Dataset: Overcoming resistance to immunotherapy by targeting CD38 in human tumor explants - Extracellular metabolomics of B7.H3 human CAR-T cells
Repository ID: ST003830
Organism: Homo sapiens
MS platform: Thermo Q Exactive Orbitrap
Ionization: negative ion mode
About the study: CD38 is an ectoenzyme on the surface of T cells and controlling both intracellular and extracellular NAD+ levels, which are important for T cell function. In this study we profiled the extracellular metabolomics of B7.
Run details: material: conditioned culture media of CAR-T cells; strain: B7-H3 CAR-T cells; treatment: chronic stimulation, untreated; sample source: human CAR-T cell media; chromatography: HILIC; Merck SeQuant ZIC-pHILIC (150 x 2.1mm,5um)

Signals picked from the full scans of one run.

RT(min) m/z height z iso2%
2.04 114.038 3.5e6 - -
2.06 641.211 9.0e6 1 11
2.06 417.073 7.1e6 - -
2.08 355.073 6.4e6 - -
2.08 229.134 6.1e6 1 -
2.08 106.041 4.5e6 - -
2.08 305.096 3.7e6 - -
2.08 107.036 3.3e6 - -
2.08 507.056 3.1e6 - -
2.10 307.111 6.7e7 1 4
2.10 351.033 4.1e6 1 -
2.10 217.017 3.6e6 - -
2.14 94.980 2.0e7 - -
2.14 448.306 5.9e6 1 -
2.16 187.007 9.9e7 1 4
2.16 129.092 4.0e7 1 -
2.16 425.138 5.7e6 1 -
2.19 350.117 5.4e7 1 4
2.19 165.067 1.3e7 1 2
2.19 272.140 9.5e6 1 -
2.19 289.118 6.5e6 1 -
2.19 262.578 5.2e6 2 -
2.19 255.113 4.7e6 1 -
2.19 372.156 3.7e6 1 -
2.19 714.181 2.9e6 1 -
2.21 153.022 5.5e7 1 5
2.21 526.164 2.3e7 1 4
2.21 115.076 2.1e7 1 -
2.21 452.095 6.8e6 1 -
2.21 214.108 5.4e6 1 -
2.21 680.197 3.8e6 1 -
2.21 504.147 3.6e6 1 -
2.31 182.045 5.3e6 1 -
2.35 129.055 6.0e7 1 -
2.39 151.051 6.7e6 1 -
2.39 237.051 6.6e6 1 -
2.41 135.056 7.0e7 1 -
2.43 203.001 1.7e7 1 5
2.48 121.040 3.6e6 - -
2.50 172.991 1.3e7 1 5
2.60 91.022 5.4e6 1 3
2.68 94.980 2.0e7 - -
2.72 371.059 2.0e7 1 4
2.77 192.066 3.8e7 1 -
2.77 513.154 4.3e6 1 4
2.87 115.040 5.7e6 1 -
2.87 128.035 3.5e6 1 -
2.89 94.980 2.0e7 - -
2.93 188.986 1.7e7 1 5
2.95 100.040 6.1e6 1 -
2.99 121.040 9.4e6 - -
2.99 126.002 7.9e6 1 5
3.00 101.060 6.1e6 1 -
3.00 169.991 4.0e6 - -
3.04 178.051 6.0e7 1 -
3.04 121.040 1.1e7 1 1
3.04 134.061 3.1e6 1 -
3.04 227.019 3.0e6 1 -
3.10 121.029 3.2e7 1 -
3.18 353.048 2.6e8 1 4
3.18 375.030 4.6e6 1 5
3.20 176.020 7.8e6 2 -
3.25 259.045 6.7e6 1 3
3.27 111.008 1.3e7 1 -
3.31 117.055 3.1e6 1 -
3.43 267.090 3.6e6 1 5
3.52 183.066 3.6e6 1 -
3.60 125.072 3.7e6 1 -
3.72 229.035 5.2e6 1 -
3.74 94.980 2.0e7 - -
3.74 168.066 1.9e7 1 1
3.74 150.056 3.7e6 1 -
3.78 154.014 3.3e6 1 -
3.80 129.019 1.7e7 1 1
3.81 111.008 2.9e6 1 -
3.93 111.020 9.4e6 1 -
4.01 289.101 7.1e6 1 5
4.01 204.066 3.6e6 1 -
4.12 170.045 3.4e6 1 -
4.14 94.980 2.2e7 - -
4.14 230.066 3.2e6 1 -
4.16 153.067 2.1e7 - -
4.16 255.062 1.0e7 1 -
4.16 121.040 5.4e6 - -
4.16 135.056 5.3e6 1 -
4.18 123.056 2.8e7 1 -
4.18 511.131 4.9e6 - -
4.24 103.040 4.1e6 1 -
4.26 111.008 2.9e6 - -
4.28 94.980 2.2e7 - -
4.28 178.051 1.4e7 - -
4.28 172.958 2.8e6 - -
4.30 87.009 1.2e7 - -
4.33 607.171 4.8e6 1 8
4.35 394.964 3.1e6 1 -
4.45 87.008 1.9e7 1 1
4.47 228.126 7.3e7 - -
4.47 218.103 2.4e7 1 -
4.47 117.034 4.3e6 1 -
4.47 373.084 3.5e6 - -
4.49 273.124 4.0e6 - -
4.53 117.034 4.2e6 1 -
4.58 196.072 6.6e6 - -
4.58 73.029 4.4e6 - -
4.60 326.124 4.2e6 1 -
4.60 243.080 3.6e6 1 -
4.64 112.051 4.3e7 1 1
4.66 287.040 7.1e6 - -
4.72 175.024 1.0e7 1 -
4.72 129.019 7.2e6 1 -
4.72 166.017 4.2e6 - -
4.74 110.975 2.9e6 - -
4.79 639.151 8.6e6 1 8
4.81 229.130 5.3e6 - -
4.81 111.020 4.9e6 - -
4.85 307.112 1.9e8 1 4
4.85 229.134 2.8e7 1 -
4.85 147.045 8.0e6 1 -
4.85 351.101 7.4e6 1 2
4.85 194.045 4.1e6 1 -
4.85 144.066 3.2e6 - -
4.85 353.049 3.1e6 - -
4.87 164.071 2.4e8 1 -
4.87 703.213 8.5e6 1 13
4.89 111.020 6.7e6 1 8
4.93 174.098 2.1e7 - -
4.93 243.062 6.9e6 1 -
4.97 166.017 2.0e7 - -
5.06 91.040 1.1e7 - -
5.08 190.017 4.6e6 - -
5.10 181.050 5.1e6 - -
5.10 202.108 4.1e6 - -
5.12 132.996 3.6e6 - -
5.18 91.040 1.9e8 - -
5.22 91.040 3.0e8 1 -
5.22 89.024 7.5e7 - -
5.22 71.014 2.1e7 - -
5.22 132.996 1.1e7 1 4
5.23 292.139 1.2e7 - -
5.25 89.024 8.2e7 - -
5.25 135.031 2.2e7 - -
5.25 183.087 1.1e7 1 -
5.25 191.073 4.9e6 1 -
5.27 91.040 3.3e8 1 1
5.27 151.006 3.8e6 1 4
5.27 116.040 3.1e6 - -
5.29 132.996 1.0e7 1 -
5.31 117.036 1.4e7 1 -
5.35 200.056 3.5e6 - -
5.39 71.014 1.1e7 - -
5.39 359.061 3.7e6 1 -
5.39 259.045 3.5e6 1 -
5.39 171.077 3.3e6 1 -
5.41 130.081 3.3e6 - -
5.43 89.024 1.5e8 1 -
5.44 189.057 4.2e7 1 1
5.44 147.030 2.6e7 1 1
5.44 188.061 1.1e7 1 27
5.46 303.052 9.3e6 1 -
5.46 251.003 3.8e6 - -
5.46 129.019 3.6e6 1 -
5.48 245.047 2.3e7 1 2
5.48 244.050 6.1e6 - -
5.50 130.082 5.0e6 - -
5.50 130.083 3.9e6 - -
5.54 130.087 6.9e8 1 -
5.54 131.090 4.6e7 1 -
5.56 137.104 1.6e7 - -
5.58 89.024 3.0e8 1 -
5.58 244.063 2.9e6 1 -
5.67 137.104 9.1e6 - -
5.73 89.024 3.6e8 - -
5.75 115.020 3.5e6 - -
5.87 89.024 3.6e8 1 -
5.87 130.091 4.8e6 - -
5.87 187.048 3.7e6 - -
5.96 115.020 4.5e6 - -
5.96 288.985 3.4e6 - -
5.96 130.083 3.3e6 - -
5.98 305.051 1.4e7 1 -
5.98 130.082 3.6e6 - -
6.00 270.975 6.3e6 - -
6.02 130.092 4.0e6 - -
6.04 89.024 3.8e8 1 -
6.04 221.012 1.5e7 1 4
6.04 137.104 1.2e7 - -
6.04 263.094 6.8e6 1 -
6.04 115.020 5.4e6 1 -
6.04 187.048 3.6e6 - -
6.04 165.076 3.1e6 - -
6.04 172.957 2.9e6 - -
6.23 115.020 5.3e6 - -
6.23 187.033 3.2e6 1 -
6.23 89.021 3.0e6 - -
6.27 203.082 4.5e7 1 1
6.27 90.027 1.4e7 - -
6.27 142.998 3.4e6 - -
6.31 115.020 5.6e6 - -
6.32 91.028 3.1e6 - -
6.34 89.024 4.0e8 - -
6.36 148.043 3.7e7 1 5
6.36 320.062 6.4e6 1 4
6.36 302.051 3.7e6 1 -
6.36 142.998 3.5e6 1 -
6.36 154.057 3.3e6 - -
6.40 187.041 4.8e8 1 -
6.40 186.045 1.2e8 - -
6.40 115.020 6.0e6 - -
6.40 289.037 4.7e6 1 -
6.40 293.033 3.2e6 - -
6.44 129.038 6.8e6 - -
6.46 89.024 3.8e8 1 -
6.46 219.068 2.2e7 1 2
6.48 218.071 5.4e6 1 37
6.50 221.012 2.6e7 1 -
6.50 189.045 5.6e6 - -
6.50 293.033 4.3e6 - -
6.50 172.957 3.2e6 - -
6.50 187.050 3.1e6 - -
6.53 89.024 3.3e8 1 -
6.53 181.071 3.6e6 1 -
6.55 242.078 4.9e6 1 -
6.71 89.024 1.7e8 - -
6.77 146.966 3.1e6 - -
6.84 89.024 9.7e7 - -
6.84 243.062 4.0e6 1 -
6.92 254.015 3.0e6 - -
6.94 89.024 5.7e7 - -
7.04 146.966 5.9e6 - -
7.10 213.012 4.6e6 - -
7.13 279.059 1.3e7 1 -
7.13 278.124 3.2e6 1 -
7.13 320.062 3.1e6 1 -
7.15 128.035 1.8e9 1 1
7.15 173.009 9.7e7 1 1
7.15 257.077 2.8e7 1 -
7.15 111.008 8.4e6 1 -
7.15 129.032 5.0e6 1 -
7.15 323.061 3.9e6 1 -
7.15 206.067 3.3e6 - -
7.15 87.008 3.2e6 - -
7.17 239.059 1.0e7 1 -
7.17 129.019 6.2e6 - -
7.17 122.085 4.9e6 - -
7.17 176.002 4.1e6 - -
7.17 144.030 3.9e6 - -
7.19 189.040 3.1e7 1 -
7.19 124.991 1.7e7 - -
7.19 147.030 1.7e7 1 -
7.19 101.024 5.4e6 1 -
7.19 119.035 4.9e6 - -
7.21 150.017 5.3e6 - -
7.21 124.988 3.9e6 - -
7.23 117.075 1.3e7 1 -
7.23 136.040 4.4e6 1 -
7.23 172.025 4.2e6 1 -
7.25 116.071 2.3e8 1 -
7.25 122.085 9.1e6 - -
7.25 75.008 6.6e6 - -
7.27 215.067 2.0e7 1 1
7.27 175.024 4.9e6 1 -
7.27 276.108 4.7e6 1 -
7.32 151.026 6.4e7 1 -
7.32 86.025 3.5e6 - -
7.34 89.024 4.9e7 1 -
7.34 130.087 1.2e7 - -
7.34 120.069 5.6e6 - -
7.36 115.003 6.6e6 1 -
7.38 233.030 1.6e7 1 2
7.40 114.056 1.5e8 1 1
7.40 115.059 8.6e6 1 -
7.40 126.905 4.6e6 - -
7.42 129.019 1.2e7 1 -
7.42 120.069 6.8e6 - -
7.42 181.025 6.0e6 1 -
7.44 191.019 1.7e7 1 2
7.44 294.993 4.9e6 1 -
7.46 372.970 3.8e6 1 5
7.55 305.051 1.2e7 1 2
7.55 255.062 3.8e6 1 -
7.55 245.077 3.4e6 1 -
7.57 151.061 6.4e6 1 18
7.59 261.061 4.4e7 1 2
7.59 171.029 7.9e6 1 -
7.59 202.048 4.7e6 1 -
7.59 421.115 4.3e6 1 3
7.59 365.035 3.7e6 1 -
7.59 215.019 3.0e6 1 -
7.61 180.066 1.5e8 1 -
7.61 383.122 4.9e6 1 -
7.63 190.093 1.1e7 - -
7.63 342.119 4.7e6 1 3
7.63 217.035 3.4e6 1 -
7.65 573.115 2.1e7 1 -
7.65 265.073 4.9e6 1 -
7.67 286.053 8.8e6 2 -
7.69 375.073 4.5e6 1 -
7.71 105.019 1.2e7 1 -
7.71 219.031 4.6e6 1 -
7.71 214.035 4.0e6 1 -
7.73 89.024 3.2e7 - -
7.88 449.110 5.6e6 1 5
7.92 293.068 4.5e7 1 2
7.92 379.068 5.9e6 - -
7.94 89.024 3.7e7 - -
7.94 292.072 1.1e7 - -
7.94 469.100 7.1e6 1 5
7.96 116.071 5.7e6 - -
8.00 179.056 8.0e6 - -
8.00 101.024 6.5e6 - -
8.02 367.105 2.4e8 1 3
8.02 366.109 5.8e7 - -
8.02 190.035 4.4e7 1 -
8.02 130.014 2.6e7 1 1
8.02 370.098 1.9e7 1 3
8.02 555.154 8.1e6 1 5
8.02 378.084 7.0e6 - -
8.02 283.029 7.0e6 - -
8.02 71.014 4.7e6 1 -
8.02 554.158 4.1e6 - -
8.02 403.060 3.1e6 1 8
8.03 113.024 9.4e6 1 6
8.03 128.035 8.6e6 - -
8.03 173.093 4.0e6 1 -
8.05 89.024 4.0e7 - -
8.05 135.030 9.5e6 - -
8.05 101.024 6.4e6 1 -
8.05 143.035 3.4e6 - -
8.07 161.045 7.6e6 1 -
8.09 127.003 7.5e7 1 1
8.09 170.993 5.7e7 1 1
8.09 323.078 3.0e7 1 2
8.09 493.099 5.0e6 1 -
8.09 352.105 3.0e6 1 -
8.11 135.030 1.0e7 - -
8.11 322.082 7.4e6 - -
8.21 351.073 3.5e7 1 3
8.21 350.077 8.7e6 - -
8.23 130.087 5.3e6 - -
8.25 309.021 7.6e6 1 8
8.30 290.087 2.6e7 1 2
8.32 164.038 7.7e6 - -
8.36 94.980 2.0e7 - -
8.36 352.093 8.6e6 - -
8.36 371.136 6.0e6 1 4
8.36 157.036 4.2e6 - -
8.36 78.919 2.9e6 - -
8.38 181.071 7.5e7 1 1
8.38 353.089 3.6e7 1 3
8.38 325.094 2.9e7 1 2
8.38 103.003 8.2e6 - -
8.38 324.098 7.0e6 - -
8.40 80.917 4.2e6 - -
8.42 201.051 9.3e6 1 25
8.42 260.997 6.1e6 1 99
8.42 78.919 4.1e6 - -
8.44 285.045 5.0e6 1 -
8.44 136.033 3.5e6 - -
8.46 217.048 1.1e7 1 32
8.46 355.105 8.7e6 1 -
8.46 167.021 7.5e6 1 -
8.48 103.003 2.6e7 - -
8.48 173.009 1.7e7 1 1
8.48 96.969 8.2e6 - -
8.48 134.894 2.9e6 - -
8.51 239.003 3.3e6 - -
8.53 165.040 2.1e8 1 1
8.55 135.030 4.4e8 1 1
8.55 136.033 2.0e7 1 -
8.55 338.077 3.7e6 - -
8.55 75.008 3.4e6 - -
8.55 299.061 2.9e6 - -
8.57 279.052 2.7e8 1 2
8.57 309.063 1.1e8 1 3
8.57 278.056 7.0e7 - -
8.57 308.066 2.8e7 - -
8.57 339.073 1.4e7 1 -
8.57 327.056 4.9e6 - -
8.57 329.072 2.8e6 1 11
8.59 307.047 2.5e8 1 2
8.59 163.024 2.2e8 1 2
8.59 335.042 1.2e8 1 3
8.59 337.058 7.0e7 1 3
8.59 306.051 6.3e7 - -
8.59 103.003 4.8e7 1 1
8.59 334.046 3.1e7 - -
8.59 336.061 1.8e7 - -
8.59 263.057 1.0e7 1 -
8.61 89.024 4.1e7 - -
8.61 353.089 2.1e7 1 4
8.61 242.066 6.0e6 1 -
8.61 352.093 5.8e6 - -
8.61 291.052 4.1e6 1 -
8.63 351.073 5.8e7 1 3
8.63 323.078 5.5e7 1 3
8.63 350.077 1.5e7 - -
8.63 322.082 1.4e7 - -
8.63 258.981 6.5e6 1 106
8.65 280.103 3.6e6 1 -
8.67 319.006 8.0e6 1 36
